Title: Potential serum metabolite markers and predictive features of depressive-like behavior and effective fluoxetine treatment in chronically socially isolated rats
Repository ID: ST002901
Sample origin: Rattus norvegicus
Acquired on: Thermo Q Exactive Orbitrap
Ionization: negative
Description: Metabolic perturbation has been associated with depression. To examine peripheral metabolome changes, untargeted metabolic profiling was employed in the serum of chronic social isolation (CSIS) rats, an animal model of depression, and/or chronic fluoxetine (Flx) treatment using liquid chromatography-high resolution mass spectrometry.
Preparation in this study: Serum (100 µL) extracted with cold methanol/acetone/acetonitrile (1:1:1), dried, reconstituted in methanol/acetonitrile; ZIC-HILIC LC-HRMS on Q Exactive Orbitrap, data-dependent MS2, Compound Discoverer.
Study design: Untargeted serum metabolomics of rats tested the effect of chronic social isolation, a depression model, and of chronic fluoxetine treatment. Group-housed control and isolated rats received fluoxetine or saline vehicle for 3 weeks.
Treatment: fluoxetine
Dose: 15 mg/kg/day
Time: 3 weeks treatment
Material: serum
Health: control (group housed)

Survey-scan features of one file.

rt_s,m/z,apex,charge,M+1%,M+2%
15,87.0093,2.6e5,-,-,-
33,96.9604,1.5e4,-,-,-
44,89.0342,1.4e4,-,-,-
47,178.8813,6.3e4,-,-,-
51,353.2002,4.5e5,-,-,-
54,397.2255,3.4e5,-,-,-
54,463.2893,2.9e5,-,-,-
54,250.1452,1.1e5,-,-,-
54,61.9895,2.4e4,-,-,-
54,93.0080,1.4e4,-,-,-
58,195.1032,4.1e5,-,-,-
58,79.9566,1.7e5,-,-,-
58,213.1500,1.5e5,-,-,-
58,183.1033,1.5e5,-,-,-
58,167.1087,1.3e5,-,-,-
58,152.0363,1.2e5,-,-,-
58,151.1138,1.0e5,-,-,-
58,141.0168,5.7e4,-,-,-
58,207.0515,5.7e4,-,-,-
61,132.8691,4.5e5,-,-,-
61,86.0001,3.3e5,-,-,-
61,66.0097,3.3e5,-,-,-
61,121.0308,3.3e5,-,-,-
61,158.0832,3.3e5,-,-,-
61,167.0722,3.1e5,-,-,-
61,115.0414,2.9e5,-,-,-
61,231.9319,2.6e5,-,-,-
61,145.0519,2.4e5,-,-,-
61,134.8662,2.3e5,-,-,-
61,477.3225,1.9e5,-,-,-
61,161.0465,1.6e5,-,-,-
61,83.0255,1.5e5,-,-,-
61,96.0099,1.4e5,-,-,-
61,237.1134,1.2e5,-,-,-
61,123.0829,1.1e5,-,-,-
61,169.0879,1.1e5,-,-,-
61,109.0672,9.4e4,-,-,-
61,122.0261,7.8e4,-,-,-
61,263.1287,6.4e4,-,-,-
61,139.1140,6.3e4,-,-,-
61,155.0725,6.3e4,-,-,-
61,79.9551,6.2e4,-,-,-
61,435.2756,6.1e4,-,-,-
61,198.0237,4.4e4,-,-,-
64,885.5505,4.6e5,1,47,-
64,103.0411,4.5e5,-,-,-
64,160.8430,3.3e5,-,-,-
64,126.9372,3.1e5,-,-,-
64,116.9085,3.0e5,-,-,-
64,92.0351,2.2e5,-,-,-
64,128.9343,1.9e5,-,-,-
64,75.0089,1.7e5,-,-,-
64,857.5192,1.6e5,-,-,-
64,135.9721,1.6e5,-,-,-
64,120.9025,9.5e4,-,-,-
64,131.0362,8.4e4,-,-,-
64,144.0677,6.1e4,-,-,-
68,134.8960,3.6e5,-,-,-
68,183.0054,1.9e5,-,-,-
68,372.0697,1.7e5,-,-,-
68,146.9671,1.3e5,-,-,-
68,166.0155,7.0e4,-,-,-
68,204.1246,4.4e4,-,-,-
68,254.0801,2.9e4,-,-,-
71,311.2228,4.7e5,-,-,-
71,138.0209,3.8e5,-,-,-
71,256.0651,1.2e5,-,-,-
71,420.0989,1.7e4,-,-,-
75,181.0880,3.6e5,-,-,-
75,185.0828,2.9e5,-,-,-
75,121.0308,2.8e5,-,-,-
75,157.0669,2.8e5,-,-,-
75,116.9299,1.9e5,-,-,-
75,485.2823,1.3e5,-,-,-
75,172.0414,1.1e5,-,-,-
75,261.0437,7.5e4,-,-,-
75,281.0988,6.4e4,-,-,-
75,208.0655,3.3e4,-,-,-
75,221.0127,3.0e4,-,-,-
75,219.1071,2.9e4,-,-,-
75,118.0173,2.8e4,-,-,-
75,412.1974,2.6e4,-,-,-
75,126.9063,2.1e4,-,-,-
75,126.0210,1.9e4,-,-,-
75,161.9146,1.5e4,-,-,-
78,271.2278,3.5e5,-,-,-
78,195.0305,2.7e5,-,-,-
78,171.0673,1.6e5,-,-,-
78,183.1034,1.4e5,-,-,-
78,179.0723,1.1e5,-,-,-
78,215.1295,8.7e4,-,-,-
78,299.2588,6.2e4,-,-,-
78,237.1135,5.9e4,-,-,-
78,121.0057,2.2e4,-,-,-
78,82.0302,1.9e4,-,-,-
82,143.0725,3.7e5,-,-,-
82,351.2176,2.5e5,-,-,-
82,153.0568,2.1e5,-,-,-
82,414.2132,1.7e5,-,-,-
82,199.0983,1.5e5,-,-,-
